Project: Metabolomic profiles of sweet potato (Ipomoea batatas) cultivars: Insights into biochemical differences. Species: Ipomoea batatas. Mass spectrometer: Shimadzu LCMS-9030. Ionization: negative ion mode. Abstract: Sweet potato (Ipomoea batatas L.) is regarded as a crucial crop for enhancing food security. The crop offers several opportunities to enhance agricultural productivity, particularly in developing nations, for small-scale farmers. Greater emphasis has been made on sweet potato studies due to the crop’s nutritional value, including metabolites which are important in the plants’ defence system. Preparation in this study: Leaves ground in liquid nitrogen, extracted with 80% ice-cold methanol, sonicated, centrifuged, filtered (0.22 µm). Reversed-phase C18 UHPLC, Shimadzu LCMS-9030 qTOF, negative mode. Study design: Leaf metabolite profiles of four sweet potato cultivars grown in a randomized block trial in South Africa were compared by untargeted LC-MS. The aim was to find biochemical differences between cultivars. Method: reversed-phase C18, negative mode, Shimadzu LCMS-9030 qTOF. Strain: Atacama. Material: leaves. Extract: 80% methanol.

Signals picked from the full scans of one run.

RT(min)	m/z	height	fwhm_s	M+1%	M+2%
3.72	587.1057	1.6e3	5	-	-
3.72	247.0825	1.6e3	3	-	-
3.72	715.1342	1.6e3	5	-	-
3.72	626.8000	1.6e3	3	-	-
3.72	533.2272	1.5e3	4	-	-
3.72	896.2083	1.5e3	5	-	-
3.72	625.9549	1.4e3	2	-	-
3.72	624.9268	1.2e3	2	-	-
3.72	626.7571	1.1e3	3	-	-
3.72	627.2738	1.1e3	3	-	-
3.72	949.2003	1.1e3	4	-	-
3.72	422.1400	1.0e3	3	-	-
3.72	467.1599	3.9e3	13	24	-
3.72	980.2402	3.3e3	5	-	-
3.72	737.1932	1.7e3	6	-	-
3.72	427.1246	1.5e3	10	-	-
3.72	625.8358	1.4e3	2	-	-
3.72	779.2046	1.3e3	5	64	-
3.72	625.6712	1.2e3	1	-	-
3.72	624.1570	1.2e3	2	-	-
3.72	601.1778	1.1e3	4	-	-
3.72	982.2490	1.0e3	2	-	-
3.72	463.2558	1.0e3	4	-	-
3.72	491.1205	2.6e3	4	-	-
3.72	842.2069	1.9e3	5	64	-
3.72	626.0238	1.7e3	2	-	-
3.72	543.1194	1.5e3	8	-	-
3.72	898.2119	1.5e3	8	-	-
3.72	737.1399	1.4e3	6	-	-
3.72	626.8699	1.4e3	2	-	-
3.72	283.0861	1.2e3	6	-	-
3.72	261.1343	1.1e3	5	-	-
3.72	383.0079	1.1e3	5	-	-
3.73	421.1363	2.4e3	5	-	-
3.73	895.2049	2.4e3	5	-	-
3.73	707.1262	2.3e3	5	51	-
3.73	575.0183	2.2e3	4	-	-
3.73	623.1623	2.0e3	6	-	-
3.73	715.1297	1.7e3	5	-	-
3.73	866.1951	1.6e3	8	-	-
3.73	465.1053	1.5e3	5	-	-
3.73	975.2410	1.5e3	7	76	-
3.73	724.1208	1.4e3	5	72	-
3.73	625.7861	1.4e3	1	-	-
3.73	915.2199	1.3e3	12	-	-
3.73	577.1208	1.3e3	8	-	-
3.73	559.1119	1.0e3	5	-	-
3.73	483.1182	2.6e3	8	-	-
3.73	963.2403	2.0e3	4	-	-
3.73	547.6310	1.9e3	4	-	-
3.73	548.1477	1.7e3	7	-	-
3.73	692.1657	1.6e3	2	-	-
3.73	713.1526	1.5e3	4	-	-
3.73	495.2453	1.3e3	5	-	-
3.73	792.1798	1.1e3	5	-	-
3.73	736.1795	1.0e3	3	-	-
3.74	709.1434	4.1e3	6	-	-
3.74	421.1650	3.1e3	4	26	-
3.74	375.1312	2.3e3	4	-	-
3.74	961.2225	1.9e3	4	70	-
3.74	691.1363	1.8e3	8	-	-
3.74	429.1778	1.6e3	5	-	-
3.74	548.1217	1.6e3	3	-	-
3.74	509.0901	1.4e3	6	-	-
3.74	636.1649	1.2e3	3	-	-
3.74	563.1787	1.2e3	4	-	-
3.74	557.0943	1.2e3	3	-	-
3.74	485.1305	4.2e3	4	26	-
3.74	599.1470	2.2e3	4	-	-
3.74	521.0975	2.0e3	3	-	-
3.74	593.1523	1.9e3	5	59	-
3.74	553.2064	1.6e3	5	-	-
3.74	543.1255	1.6e3	2	-	-
3.74	839.2247	1.6e3	2	-	-
3.74	791.1658	1.5e3	9	-	-
3.74	607.1326	1.2e3	3	-	-
3.74	660.1294	1.2e3	3	-	-
3.74	503.1218	1.1e3	3	-	-
3.74	663.1209	3.6e3	5	45	-
3.74	494.1029	3.1e3	3	42	-
3.74	667.1525	2.8e3	5	45	33
3.74	725.1729	2.8e3	8	-	-
3.74	679.1819	2.0e3	5	-	-
3.74	999.2195	1.9e3	7	-	-
3.74	721.1522	1.8e3	8	-	-
3.74	741.1797	1.6e3	2	-	-
3.74	592.1262	1.6e3	3	-	-
3.74	555.1225	1.5e3	6	-	-
3.74	851.2028	1.2e3	3	-	-
3.74	690.1485	1.2e3	6	-	-
3.74	562.6362	1.1e3	5	-	-
3.75	978.2062	3.4e3	6	-	-
3.75	635.1627	3.3e3	3	-	-
3.75	365.0914	2.3e3	5	-	-
3.75	543.0798	1.8e3	5	-	-
3.75	710.1465	1.8e3	6	-	-
3.75	708.1616	1.6e3	3	-	-
3.75	671.1750	1.5e3	1	-	-
3.75	349.1873	1.4e3	3	-	-
3.75	757.1993	1.4e3	2	-	-
